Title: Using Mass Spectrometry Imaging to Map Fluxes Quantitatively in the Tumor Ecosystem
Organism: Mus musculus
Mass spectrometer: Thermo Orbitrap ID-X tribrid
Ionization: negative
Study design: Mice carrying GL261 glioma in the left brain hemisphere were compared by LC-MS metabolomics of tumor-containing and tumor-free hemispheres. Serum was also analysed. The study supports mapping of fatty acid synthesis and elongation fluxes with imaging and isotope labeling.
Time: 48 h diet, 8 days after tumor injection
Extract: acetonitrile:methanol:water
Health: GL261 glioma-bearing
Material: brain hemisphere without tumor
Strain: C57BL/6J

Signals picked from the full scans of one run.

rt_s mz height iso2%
141 169.017 1.5e4 -
141 119.035 7.4e3 -
141 175.025 7.2e3 -
141 99.009 5.0e3 -
141 111.008 4.0e3 -
141 709.018 2.2e3 -
141 115.040 2.2e3 -
141 132.929 2.0e3 -
141 732.034 1.7e3 -
141 378.243 1.7e3 -
142 129.019 3.0e4 -
142 91.021 1.4e4 -
142 336.899 7.8e3 -
142 258.921 5.2e3 -
142 198.954 4.5e3 -
142 195.906 4.2e3 -
142 820.563 3.8e3 -
142 171.139 2.8e3 -
142 131.035 2.6e3 -
142 474.844 2.3e3 -
142 335.902 2.0e3 -
142 255.228 1.7e3 -
142 337.898 1.6e3 -
142 116.035 1.6e3 -
142 255.032 1.6e3 -
144 172.958 2.0e4 -
144 187.025 9.0e3 -
144 235.953 5.5e3 -
144 78.967 4.7e3 -
144 171.030 3.5e3 -
144 414.877 2.5e3 -
144 474.840 2.5e3 -
144 148.040 2.1e3 -
144 93.009 1.9e3 -
144 360.990 1.9e3 -
144 194.940 1.8e3 -
144 155.947 1.7e3 -
144 139.051 1.7e3 -
144 129.055 1.5e3 -
146 116.928 3.1e4 -
146 154.947 1.9e4 -
146 83.025 1.2e4 -
146 79.030 3.3e3 -
146 93.019 3.1e3 -
146 276.932 3.1e3 -
146 232.925 2.9e3 -
146 173.957 2.1e3 -
146 96.960 1.6e3 -
146 255.088 1.6e3 -
148 87.045 7.0e3 -
148 78.959 5.0e3 -
148 101.061 4.6e3 -
148 143.107 3.5e3 -
148 170.997 2.7e3 -
148 223.039 2.3e3 -
148 123.902 2.2e3 -
148 99.020 2.2e3 -
148 93.035 2.0e3 -
148 177.034 1.8e3 -
150 76.969 2.6e4 -
150 135.044 2.3e4 -
150 93.001 2.1e4 -
150 119.035 9.0e3 -
150 92.022 5.6e3 -
150 140.986 5.4e3 -
150 372.971 2.5e3 -
150 129.092 2.2e3 -
150 83.014 2.0e3 -
150 515.177 1.8e3 -
152 155.001 3.1e3 -
152 179.058 1.9e3 -
154 107.035 2.0e4 -
154 87.045 7.2e3 -
154 526.019 4.6e3 -
154 74.025 2.1e3 -
155 448.041 1.6e4 -
155 135.042 9.6e3 -
155 404.035 8.0e3 -
155 542.172 5.8e3 -
155 344.035 5.5e3 -
155 124.991 5.1e3 -
155 284.268 4.9e3 -
155 159.030 4.0e3 -
155 447.045 3.8e3 -
155 356.122 3.7e3 -
155 177.034 3.1e3 -
155 350.109 3.0e3 -
155 141.019 2.4e3 -
155 313.092 2.1e3 -
155 133.039 2.0e3 -
155 351.067 1.5e3 -
155 142.998 1.4e3 -
157 90.028 3.3e4 -
157 541.170 3.1e4 -
157 329.085 2.6e4 -
157 288.072 1.9e4 -
157 75.962 1.5e4 -
157 555.170 1.4e4 -
157 99.009 1.1e4 -
157 199.025 9.9e3 -
